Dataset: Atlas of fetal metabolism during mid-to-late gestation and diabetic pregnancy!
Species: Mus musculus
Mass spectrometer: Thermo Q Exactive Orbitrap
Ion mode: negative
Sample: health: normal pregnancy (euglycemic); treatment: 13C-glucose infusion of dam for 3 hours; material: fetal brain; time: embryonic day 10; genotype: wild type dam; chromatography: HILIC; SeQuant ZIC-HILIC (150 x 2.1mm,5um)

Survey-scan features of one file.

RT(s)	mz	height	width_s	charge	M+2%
117	172.1331	2.3e5	8	-	-
117	215.0915	2.3e5	11	-	-
117	169.0858	2.2e5	20	-	-
117	185.0807	2.2e5	23	-	-
117	311.0764	2.2e5	17	-	-
117	189.1122	2.1e5	11	-	-
117	243.1231	1.7e5	17	-	-
117	241.1073	1.6e5	17	-	-
117	239.0916	1.4e5	17	-	-
117	259.1178	1.3e5	17	-	-
117	197.0808	1.2e5	11	-	-
117	211.0966	1.1e5	20	-	-
117	205.1072	1.1e5	11	-	-
117	182.9356	1.1e5	45	-	-
117	245.1385	1.0e5	23	-	-
117	213.0762	1.0e5	17	-	-
117	229.1076	9.8e4	14	-	-
117	257.1027	9.2e4	8	-	-
117	791.5266	8.5e4	17	-	-
117	227.0917	8.4e4	17	-	-
117	285.1698	7.8e4	20	-	-
120	184.0968	2.6e5	12	-	-
120	685.4340	2.5e5	9	-	-
120	233.1023	2.0e5	11	-	-
120	173.0807	2.0e5	36	-	-
120	258.1706	2.0e5	9	-	-
120	242.1392	2.0e5	9	-	-
120	283.1186	1.9e5	18	-	-
120	159.0649	1.5e5	55	-	-
120	203.0915	1.5e5	46	-	-
120	214.1438	1.4e5	11	-	-
120	217.1072	1.3e5	17	-	-
120	201.0757	1.2e5	49	-	-
120	306.0755	8.6e4	12	-	-
120	216.1233	7.4e4	27	-	-
123	165.0545	1.2e5	22	-	-
123	220.0641	1.1e5	25	-	-
123	182.9883	1.0e5	42	-	-
123	285.1100	6.8e4	15	-	-
126	171.0109	1.6e5	19	-	-
